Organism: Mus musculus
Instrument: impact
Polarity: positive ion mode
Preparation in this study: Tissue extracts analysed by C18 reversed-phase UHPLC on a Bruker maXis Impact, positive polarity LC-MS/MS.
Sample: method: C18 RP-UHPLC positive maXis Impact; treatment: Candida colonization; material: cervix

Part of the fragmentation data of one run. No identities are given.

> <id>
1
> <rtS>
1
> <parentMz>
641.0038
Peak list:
518.009	1082
540.011	551
582.011	524
602.023	10000
603.026	1674
640.998	796

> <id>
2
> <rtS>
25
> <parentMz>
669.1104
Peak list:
112.052	867
152.057	2006
540.006	428
622.028	10000
623.034	1039

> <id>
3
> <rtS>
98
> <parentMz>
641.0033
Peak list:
562.011	616
582.019	1329
602.024	10000
603.029	1004
637.983	699

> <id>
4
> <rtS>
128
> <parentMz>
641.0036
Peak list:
373.970	483
582.007	761
602.022	10000
603.032	1566
640.995	1423

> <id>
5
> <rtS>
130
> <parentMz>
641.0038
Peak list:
518.011	625
540.003	521
562.003	502
582.019	1451
602.023	10000
603.023	1494
622.038	625
637.964	594
641.001	864

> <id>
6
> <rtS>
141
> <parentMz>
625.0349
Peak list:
540.006	1003
622.029	10000
623.031	1772

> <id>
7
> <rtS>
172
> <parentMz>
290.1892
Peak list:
81.072	1460
84.083	1520
95.086	465
99.046	872
101.025	813
102.091	4429
123.117	2302
124.120	677
128.109	848
143.096	795
145.049	5791
146.051	477
184.174	677
202.106	10000
203.109	872
228.121	983

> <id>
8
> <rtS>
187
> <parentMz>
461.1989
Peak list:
139.111	434
459.182	4526
461.201	10000

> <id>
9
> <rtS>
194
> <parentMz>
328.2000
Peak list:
81.073	1119
84.082	843
95.089	536
99.044	1249
101.024	972
102.093	884
123.117	3022
128.107	542
143.093	1137
145.050	4055
159.067	1249
202.107	10000
203.113	819
216.124	1515
228.125	748
245.148	913

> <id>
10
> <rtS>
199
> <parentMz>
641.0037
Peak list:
518.005	736
540.008	697
541.999	519
581.991	546
602.023	10000
603.023	1236
622.039	638
637.268	881
637.969	940
638.275	927
639.269	598
639.317	500
641.003	539

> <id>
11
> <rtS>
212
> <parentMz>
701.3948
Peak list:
86.098	402
602.019	779
622.025	407
644.018	1691
645.017	466
701.393	10000

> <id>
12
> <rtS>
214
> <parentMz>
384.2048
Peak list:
202.106	1260
251.077	1019
331.215	1615
381.699	2510
382.191	916
384.204	10000

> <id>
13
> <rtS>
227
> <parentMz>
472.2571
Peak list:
89.060	477
102.093	360
133.087	760
144.078	542
177.112	623
182.025	355
202.105	313
220.080	289
323.104	289
447.230	289
469.203	310
469.250	1737
469.750	1522
470.253	453
472.259	10000

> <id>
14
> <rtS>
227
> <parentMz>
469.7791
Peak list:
89.062	10000
102.090	6640
133.085	8537
144.078	3143
177.112	6286
182.029	2786
192.101	3177
202.108	4677
221.137	2714
284.138	3429
427.732	3106
447.735	4106

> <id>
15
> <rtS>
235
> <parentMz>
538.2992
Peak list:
89.058	421
133.087	696
144.078	387
177.111	622
178.116	377
535.290	539
535.794	519
536.781	397
538.297	10000

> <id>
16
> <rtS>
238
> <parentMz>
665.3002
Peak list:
129.103	264
602.024	505
622.028	1144
623.031	341
663.283	405
665.299	10000

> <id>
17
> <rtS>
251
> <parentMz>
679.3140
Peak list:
277.835	256
622.023	297
679.316	10000

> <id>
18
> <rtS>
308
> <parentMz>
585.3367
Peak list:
102.091	1030
115.040	554
123.118	3457
159.067	1921
184.071	500
202.109	934
216.122	10000
217.126	1615
242.141	488
324.218	1338
371.217	3181
372.222	856
393.968	476
558.017	2169
585.338	4482

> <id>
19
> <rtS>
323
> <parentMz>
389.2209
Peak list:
297.476	285
389.220	10000

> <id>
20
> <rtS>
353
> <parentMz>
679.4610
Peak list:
184.074	602
437.191	1338
438.197	565
679.460	10000

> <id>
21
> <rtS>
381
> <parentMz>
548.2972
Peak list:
88.041	646
98.986	723
104.108	628
124.999	437
155.011	454
173.020	887
184.073	10000
185.076	966
207.997	611
289.251	491
339.289	481
361.278	720
363.289	3503
364.294	934
376.284	404
473.196	505
505.232	646
507.247	1599
545.346	515

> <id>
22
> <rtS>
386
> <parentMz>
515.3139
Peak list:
86.098	609
104.108	4539
146.982	2130
184.073	406
313.273	2847
459.248	10000
460.253	1479
478.329	783

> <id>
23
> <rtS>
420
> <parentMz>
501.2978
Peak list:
120.966	509
184.074	417
195.002	1107
283.264	472
341.305	4138
342.307	523
381.297	497
443.254	1296
461.264	10000
462.268	1653

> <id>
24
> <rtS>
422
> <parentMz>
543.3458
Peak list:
86.098	518
104.108	3950
146.981	1470
341.304	1832
487.280	10000
488.283	1565
506.360	523
543.346	427

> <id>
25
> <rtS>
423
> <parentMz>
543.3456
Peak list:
86.098	749
104.108	3655
146.981	1853
341.304	1969
342.308	413
487.279	10000
488.282	1492

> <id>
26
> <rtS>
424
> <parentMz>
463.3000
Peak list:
98.987	466
155.011	613
294.316	808
337.272	1293
461.319	423
463.303	10000

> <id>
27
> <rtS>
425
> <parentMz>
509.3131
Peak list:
98.984	811
104.107	539
109.100	476
155.010	1407
173.021	418
184.070	815
309.278	557
336.326	1816
339.290	1082
367.320	6284
368.326	3027
507.328	10000
509.314	9922

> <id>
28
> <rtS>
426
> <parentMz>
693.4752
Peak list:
184.073	5859
185.078	243
311.293	888
341.304	627
511.362	235
693.476	10000

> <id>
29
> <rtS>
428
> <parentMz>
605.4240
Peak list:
155.011	97
184.073	2379
341.301	134
342.309	275
463.338	101
465.360	105
487.285	139
546.354	142
605.424	10000

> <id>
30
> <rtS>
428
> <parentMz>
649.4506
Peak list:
184.073	10000
511.362	581
649.450	8853

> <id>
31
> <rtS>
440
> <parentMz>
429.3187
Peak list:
85.027	583
86.098	424
90.978	424
119.086	401
184.073	1110
311.294	1306
312.297	490
429.318	10000

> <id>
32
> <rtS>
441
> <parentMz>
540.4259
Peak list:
104.108	3259
123.117	580
184.073	10000
185.075	410
258.109	419
283.264	1039
340.320	3081
341.322	876
520.375	555
538.387	2808
540.424	975

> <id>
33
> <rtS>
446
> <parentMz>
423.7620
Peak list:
85.030	10000
86.098	672
95.087	648
124.998	841
144.102	934
155.009	1489
163.014	777
183.040	543
184.072	1326
229.074	806
247.085	2739
248.093	590
267.271	520
269.109	876
287.111	1016
311.291	479
351.184	2272
369.195	2225
369.301	2267
387.205	2773
388.214	479
419.259	1080

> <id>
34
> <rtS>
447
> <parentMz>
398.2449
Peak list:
184.072	309
297.276	499
396.233	324
398.244	10000

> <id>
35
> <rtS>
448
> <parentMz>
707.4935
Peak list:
184.073	2822
185.077	211
341.307	187
525.347	116
660.420	144
704.484	119
707.492	10000

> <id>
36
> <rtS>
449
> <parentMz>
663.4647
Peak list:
184.073	1417
185.077	112
273.131	78
341.300	125
477.356	136
478.357	66
523.398	58
663.465	10000

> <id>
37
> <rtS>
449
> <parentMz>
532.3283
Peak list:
102.092	855
311.294	10000
312.298	2236
408.344	660
532.328	2971

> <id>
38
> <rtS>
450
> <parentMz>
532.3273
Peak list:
102.093	1335
311.293	10000
312.297	2310
408.343	549
532.329	3333

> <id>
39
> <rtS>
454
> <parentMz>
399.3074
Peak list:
95.088	54
109.103	55
117.074	69
131.087	90
143.085	109
145.100	110
157.102	115
171.117	108
173.095	149
184.073	98
211.148	68
217.102	78
297.279	54
311.294	159
337.254	59
351.268	189
351.303	106
352.272	107
379.301	119
397.296	56
399.308	10000

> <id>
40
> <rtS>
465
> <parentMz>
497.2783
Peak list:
104.108	273
140.068	310
184.073	1318
385.148	300
437.201	290
441.214	3130
442.225	894
497.279	10000

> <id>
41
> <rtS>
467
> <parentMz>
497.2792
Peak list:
98.985	186
158.963	209
184.073	956
322.348	465
323.355	169
385.159	337
437.206	361
441.215	2551
442.221	448
494.357	162
495.303	269
497.280	10000

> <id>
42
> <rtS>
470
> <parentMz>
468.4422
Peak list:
102.094	1144
125.003	591
140.069	731
183.041	789
184.072	760
311.293	6660
312.295	1270
328.318	1832
329.323	543
339.293	1038
340.296	428
368.295	452
368.352	10000
369.354	3850
451.353	697
465.340	562
468.439	6528

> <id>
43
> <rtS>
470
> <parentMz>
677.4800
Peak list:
184.073	6855
350.255	407
353.272	629
491.377	333
677.481	10000

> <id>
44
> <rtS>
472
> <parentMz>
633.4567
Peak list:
155.008	118
165.090	107
184.071	507
226.948	113
304.257	186
311.294	113
341.307	135
353.265	984
354.277	155
491.376	173
493.388	107
495.360	99
633.455	10000

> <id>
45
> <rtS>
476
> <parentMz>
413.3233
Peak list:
184.071	171
311.294	1967
312.299	338
313.306	94
345.239	111
413.323	10000

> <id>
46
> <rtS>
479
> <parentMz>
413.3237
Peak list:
184.071	612
311.255	395
311.293	4597
312.296	954
413.323	10000

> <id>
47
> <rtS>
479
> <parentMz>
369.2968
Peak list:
311.291	3086
339.209	866
369.297	10000

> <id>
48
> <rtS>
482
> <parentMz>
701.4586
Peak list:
86.098	308
146.982	682
184.074	2191
311.292	659
312.298	927
313.297	437
333.201	508
335.218	505
389.222	236
391.247	236
439.345	235
495.404	290
517.386	3269
518.394	1021
519.383	378
641.380	2922
642.384	791
643.394	294
698.442	213
698.654	270
699.443	671
701.460	10000

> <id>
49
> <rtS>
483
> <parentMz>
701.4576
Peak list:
109.101	210
146.983	713
184.073	2255
311.291	324
312.298	617
313.297	201
333.202	429
335.216	498
341.308	164
391.245	617
517.333	181
517.385	2059
518.391	804
519.382	258
561.413	209
641.378	1760
642.383	346
643.384	195
698.422	179
698.657	285
699.439	525
701.459	10000

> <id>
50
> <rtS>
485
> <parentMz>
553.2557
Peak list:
184.073	208
419.178	435
551.384	190
553.256	10000

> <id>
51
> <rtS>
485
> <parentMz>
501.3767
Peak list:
158.964	291
184.073	431
419.166	281
498.279	312
501.376	10000

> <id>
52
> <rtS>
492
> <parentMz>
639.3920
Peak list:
124.081	485
184.075	789
436.180	457
451.141	316
505.270	1066
506.271	385
581.234	369
635.747	333
637.379	1426
639.390	10000

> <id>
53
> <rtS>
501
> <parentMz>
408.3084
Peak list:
81.020	2474
94.026	3230
95.036	580
108.041	575
122.058	1177
136.072	1133
137.079	892
150.087	1527
151.092	531
164.105	1620
178.119	3010
179.126	881
184.072	1998
192.136	1395
206.151	1434
220.169	586
221.174	1697
248.162	569
250.178	10000
251.179	1210
266.175	679
267.172	515

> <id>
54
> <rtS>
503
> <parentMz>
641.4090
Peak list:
134.061	130
146.981	110
177.110	106
184.073	187
301.211	284
505.269	444
506.275	131
638.418	184
638.466	215
639.331	192
639.390	2443
641.409	10000

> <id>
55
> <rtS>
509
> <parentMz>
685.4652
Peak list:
184.069	392
311.294	718
312.291	208
317.207	212
318.210	138
319.223	158
333.202	300
335.201	142
337.276	221
353.225	199
373.234	114
389.246	144
391.243	167
398.363	296
409.257	140
682.425	183
682.633	406
683.441	363
683.627	233
683.672	189
683.935	159
685.466	10000

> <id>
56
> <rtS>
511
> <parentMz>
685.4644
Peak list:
184.072	329
229.145	129
311.292	573
312.295	126
317.208	368
327.226	359
333.204	307
335.217	338
337.268	133
353.227	155
375.249	129
389.229	213
391.248	147
398.363	257
409.255	272
682.449	117
682.632	243
683.444	436
683.642	251
683.689	227
683.946	172
685.466	10000

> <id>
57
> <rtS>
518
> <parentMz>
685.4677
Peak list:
184.073	447
311.295	2377
312.297	507
317.206	509
333.205	425
373.230	423
389.226	586
398.363	751
682.633	853
683.447	7988
683.638	381
685.466	10000

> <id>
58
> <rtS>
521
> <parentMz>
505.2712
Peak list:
119.087	782
143.088	466
145.104	884
503.326	997
503.378	956
505.273	10000

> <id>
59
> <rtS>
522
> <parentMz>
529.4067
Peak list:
142.939	101
526.301	123
527.262	112
527.308	126
529.408	10000

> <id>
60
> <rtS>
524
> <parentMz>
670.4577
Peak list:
184.072	1103
212.107	179
311.295	610
312.302	318
389.250	191
447.293	247
505.274	200
505.339	217
667.438	410
668.440	252
670.457	10000
